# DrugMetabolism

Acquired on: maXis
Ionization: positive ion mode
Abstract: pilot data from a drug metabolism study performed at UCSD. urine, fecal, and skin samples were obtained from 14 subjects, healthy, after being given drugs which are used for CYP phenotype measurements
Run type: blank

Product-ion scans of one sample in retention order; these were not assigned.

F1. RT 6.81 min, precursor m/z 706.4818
masses: [117.0884, 137.1040, 157.1221, 166.1249, 203.0898, 215.1530, 244.1636, 247.8311, 337.1094, 357.7114, 365.1380, 366.1393, 438.2914, 443.2789, 447.2964, 531.3453, 541.3917, 706.4806]
heights: [5, 7, 5, 4, 4, 5, 4, 3, 7, 4, 100, 25, 4, 4, 4, 3, 4, 60]

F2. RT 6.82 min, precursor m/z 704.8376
masses: [99.0760, 108.0822, 115.0729, 117.0866, 137.1048, 157.1201, 175.1307, 186.1217, 233.1744, 247.8319, 267.1759, 273.1861, 283.2628, 291.2161, 302.2098, 325.2198, 365.1356, 366.1402]
heights: [4, 7, 3, 6, 3, 3, 8, 2, 8, 4, 4, 3, 4, 3, 3, 2, 100, 10]

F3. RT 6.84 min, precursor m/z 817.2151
masses: [149.0425, 167.0537, 175.1337, 239.0957, 241.0926, 285.0039, 299.0715, 337.1041, 341.8279, 355.0695, 356.0708, 359.1254, 400.2574, 415.0278, 417.0352, 418.9941, 430.0901, 496.3223]
heights: [14, 12, 15, 43, 12, 25, 13, 15, 12, 100, 20, 10, 11, 11, 14, 11, 11, 11]

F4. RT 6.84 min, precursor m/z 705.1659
masses: [115.0775, 137.1032, 175.1302, 213.1187, 214.1163, 217.1017, 232.1172, 247.0505, 262.1939, 283.2560, 363.9112, 364.2427, 365.1370, 366.1361, 367.1481, 444.2477, 472.2811, 684.5970]
heights: [6, 6, 7, 5, 4, 6, 4, 4, 4, 4, 6, 5, 100, 18, 6, 4, 4, 4]

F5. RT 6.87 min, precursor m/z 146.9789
masses: [103.9516, 117.9567, 123.9613, 126.9294, 127.0470, 133.9572, 134.9545, 146.9768]
heights: [8, 5, 100, 5, 5, 14, 6, 29]

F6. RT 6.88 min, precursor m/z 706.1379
masses: [87.0443, 157.1223, 174.0701, 175.1314, 203.0872, 234.1329, 267.1646, 273.1663, 305.8635, 342.2127, 349.2605, 365.1362, 366.1428, 371.2386, 495.8210, 503.3206, 622.9384, 628.6731]
heights: [3, 5, 3, 5, 5, 4, 4, 4, 4, 4, 6, 100, 21, 4, 3, 6, 4, 3]

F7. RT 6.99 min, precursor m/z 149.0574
masses: [89.0599, 105.0327, 108.0627, 118.9606, 123.9584, 134.0838, 149.0583]
heights: [8, 16, 6, 5, 4, 6, 100]

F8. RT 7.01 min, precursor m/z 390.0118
masses: [91.0506, 101.0671, 115.9523, 182.0621, 204.9806, 211.0860, 211.1315, 271.2592, 279.1500, 296.3379, 308.0054, 308.9293, 343.9849, 350.2438, 358.9998, 367.0006, 373.2327, 388.3923]
heights: [8, 9, 8, 7, 8, 8, 9, 8, 8, 12, 9, 8, 8, 10, 8, 12, 8, 100]

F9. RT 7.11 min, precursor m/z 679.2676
masses: [337.0455, 337.1052, 338.1060, 365.1365, 366.1386, 367.1467, 677.4633]
heights: [2, 53, 8, 100, 31, 2, 2]

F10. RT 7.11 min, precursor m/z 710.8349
masses: [101.0882, 108.0811, 115.0724, 117.0860, 118.0839, 137.1024, 233.1740, 279.0797, 297.0655, 351.2248, 365.1339, 366.1357, 367.1410, 485.3595, 707.5707, 708.5050, 708.5827, 710.8345]
heights: [6, 6, 3, 5, 3, 7, 6, 3, 3, 3, 100, 14, 9, 3, 10, 4, 9, 4]

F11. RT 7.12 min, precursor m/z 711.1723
masses: [108.0790, 117.0861, 137.1039, 166.1261, 175.1322, 215.1450, 233.1779, 267.9147, 337.0963, 365.1370, 366.1432, 367.1383, 447.2940, 658.4721, 707.5495, 707.5912, 708.5986, 709.5995]
heights: [7, 7, 19, 6, 6, 8, 12, 7, 10, 100, 45, 11, 8, 7, 11, 8, 12, 18]

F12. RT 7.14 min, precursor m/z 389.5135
masses: [107.9629, 115.9576, 151.0976, 153.0880, 195.1253, 218.0574, 224.1184, 225.0471, 251.0717, 251.1650, 324.0306, 346.0054, 348.0047, 348.9891, 353.2726, 358.9957, 367.9940, 386.9960]
heights: [56, 39, 46, 72, 42, 56, 42, 40, 39, 40, 42, 46, 46, 39, 39, 49, 100, 46]

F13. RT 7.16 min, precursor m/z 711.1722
masses: [108.0815, 117.0880, 137.1028, 157.1166, 175.1328, 186.1219, 197.1100, 233.1675, 303.2116, 365.1346, 366.0996, 366.1462, 367.1450, 447.3215, 553.3495, 707.6044, 708.5903, 709.5972]
heights: [28, 21, 12, 19, 10, 18, 10, 19, 10, 86, 15, 100, 27, 11, 13, 13, 23, 26]

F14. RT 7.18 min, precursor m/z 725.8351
masses: [108.0821, 175.1253, 193.7691, 233.1753, 306.2068, 467.3074, 495.2632, 551.3275, 552.3347, 553.3340, 607.3887, 608.3868, 663.4432, 664.4543, 665.4439, 685.4376, 723.8369, 725.8287]
heights: [22, 13, 12, 12, 13, 17, 34, 15, 17, 15, 30, 19, 53, 46, 14, 30, 23, 100]

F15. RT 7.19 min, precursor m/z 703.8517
masses: [108.0822, 115.0695, 117.0828, 166.1292, 173.0868, 175.1196, 175.9910, 212.1051, 215.1445, 233.1755, 245.0199, 280.2181, 291.0781, 365.1374, 366.1407, 489.0157, 587.3103, 619.3610]
heights: [6, 6, 12, 5, 5, 8, 5, 5, 4, 15, 5, 4, 5, 100, 19, 5, 5, 5]

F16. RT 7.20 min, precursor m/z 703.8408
masses: [108.0845, 117.0870, 149.0676, 157.0942, 175.1322, 178.1487, 215.1623, 225.0314, 233.1717, 292.2891, 313.0642, 320.2482, 365.1367, 366.1338, 383.0142, 445.0563, 564.1625, 701.3542]
heights: [14, 27, 5, 5, 9, 6, 8, 5, 14, 5, 5, 5, 100, 5, 5, 5, 5, 6]

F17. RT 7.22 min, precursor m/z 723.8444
masses: [117.0854, 231.7969, 291.2163, 306.2127, 328.1844, 337.0949, 341.1708, 386.3941, 487.8704, 495.2570, 551.3270, 607.3870, 608.4003, 663.4611, 664.4512, 685.4270, 720.2029, 723.8368]
heights: [16, 13, 13, 18, 13, 13, 18, 13, 13, 26, 19, 57, 23, 100, 25, 31, 13, 13]

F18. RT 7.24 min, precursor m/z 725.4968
masses: [175.1294, 244.1613, 406.2347, 495.2577, 496.3340, 503.3283, 525.3536, 537.0281, 551.3104, 552.3477, 607.3974, 663.4562, 664.4531, 678.9015, 679.4623, 685.4229, 686.4374, 725.4974]
heights: [22, 15, 13, 29, 15, 13, 15, 16, 15, 16, 34, 67, 23, 15, 15, 18, 22, 100]

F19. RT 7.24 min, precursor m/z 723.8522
masses: [87.0392, 101.0944, 157.1211, 175.0934, 175.1328, 215.1464, 233.1798, 337.1060, 415.2824, 438.2880, 496.3270, 607.3882, 608.4075, 663.4514, 664.4618, 681.1534, 685.4321, 721.4884]
heights: [45, 34, 30, 29, 37, 62, 39, 28, 28, 35, 47, 99, 44, 100, 77, 35, 60, 59]

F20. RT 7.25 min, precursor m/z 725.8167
masses: [108.0825, 117.0875, 166.1236, 331.2234, 409.1703, 466.3158, 467.3118, 495.2689, 553.3406, 607.3909, 663.4571, 664.4524, 665.4614, 682.0359, 685.4401, 686.4747, 724.1915, 725.8250]
heights: [11, 15, 9, 13, 9, 9, 12, 16, 9, 9, 58, 25, 14, 11, 15, 10, 15, 100]

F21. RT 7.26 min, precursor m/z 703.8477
masses: [108.0806, 113.0511, 115.0692, 117.0868, 137.1059, 157.1167, 175.1300, 195.1503, 213.1199, 233.1753, 247.0759, 273.1216, 291.2063, 292.2214, 351.2698, 365.1372, 366.1391, 658.0701]
heights: [10, 8, 9, 24, 9, 9, 33, 6, 9, 12, 5, 6, 5, 5, 5, 100, 9, 5]

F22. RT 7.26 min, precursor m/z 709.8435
masses: [87.0391, 108.0819, 117.0871, 135.0410, 137.1022, 166.1259, 175.1341, 195.8029, 215.1478, 233.1722, 255.1531, 279.1998, 282.2184, 302.1992, 365.1357, 366.1395, 367.1409, 447.2911]
heights: [4, 8, 13, 3, 5, 6, 7, 8, 8, 6, 5, 6, 4, 3, 100, 24, 4, 8]

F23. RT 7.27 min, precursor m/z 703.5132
masses: [87.0356, 99.0758, 101.0935, 108.0829, 115.0718, 117.0892, 137.1017, 166.1289, 175.1309, 176.1445, 204.1465, 231.1571, 233.1756, 291.2182, 349.2866, 365.1356, 366.1408, 436.3164]
heights: [8, 10, 6, 10, 10, 30, 11, 7, 29, 6, 6, 5, 18, 11, 6, 100, 12, 6]

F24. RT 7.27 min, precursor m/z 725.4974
masses: [175.1318, 193.7711, 213.0215, 267.1807, 389.2458, 495.2602, 551.3344, 552.4598, 587.3467, 607.3917, 608.4232, 663.4545, 664.4740, 665.4576, 685.4363, 686.4214, 723.8482, 725.4922]
heights: [9, 15, 10, 12, 10, 12, 12, 9, 10, 24, 9, 49, 21, 11, 17, 10, 12, 100]

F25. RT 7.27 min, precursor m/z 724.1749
masses: [155.0752, 175.1350, 193.9186, 230.1271, 233.1711, 262.1253, 273.1808, 396.0966, 439.2068, 483.2153, 551.3301, 583.3920, 607.3931, 608.4019, 663.4482, 664.4627, 685.4545, 721.5062]
heights: [23, 30, 63, 23, 30, 25, 46, 24, 36, 25, 54, 29, 55, 32, 100, 66, 48, 25]

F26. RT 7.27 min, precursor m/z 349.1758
masses: [113.0514, 149.0551, 168.9870, 224.9805, 230.8645, 231.0310, 233.0465, 239.1217, 267.1117, 298.1368, 300.8608, 303.1953, 308.2326, 314.6757, 319.1105, 325.9032, 328.7010, 347.1675]
heights: [25, 26, 28, 24, 28, 25, 25, 27, 24, 27, 29, 38, 28, 35, 25, 25, 32, 100]

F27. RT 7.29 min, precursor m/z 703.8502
masses: [108.0789, 111.0842, 117.0895, 137.1062, 157.1211, 166.1282, 175.1318, 215.1185, 224.1669, 233.1827, 234.1809, 295.1844, 309.2725, 365.1366, 366.1414, 387.7882, 474.3120, 483.3509]
heights: [11, 4, 7, 13, 5, 4, 9, 4, 4, 6, 5, 4, 3, 100, 14, 4, 4, 4]

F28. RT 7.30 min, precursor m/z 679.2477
masses: [337.1055, 338.1092, 365.0697, 365.1366, 366.1419, 367.1425]
heights: [41, 9, 2, 100, 22, 4]

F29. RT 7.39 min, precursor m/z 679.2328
masses: [297.0555, 337.1066, 338.1081, 365.1372, 366.1404, 367.1286]
heights: [2, 36, 9, 100, 21, 2]

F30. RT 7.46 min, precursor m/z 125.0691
masses: [74.9325, 80.0444, 84.0446, 92.9434, 96.0505, 101.9425, 103.9377, 115.9601, 116.9674, 118.9667]
heights: [9, 8, 9, 17, 14, 7, 10, 100, 77, 7]

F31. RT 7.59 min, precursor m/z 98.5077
masses: [77.9926, 86.9991, 90.9475, 96.0041, 96.0312, 97.0050]
heights: [8, 100, 15, 93, 7, 9]

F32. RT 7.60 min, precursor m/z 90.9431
masses: [75.9914, 77.9957, 78.9907, 79.0132, 87.0003, 88.0000, 88.0175, 90.9435]
heights: [14, 20, 13, 21, 80, 100, 18, 43]

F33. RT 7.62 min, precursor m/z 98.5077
masses: [77.9978, 86.9986, 88.0005, 90.9437, 96.0050, 97.0055]
heights: [14, 100, 8, 8, 57, 13]
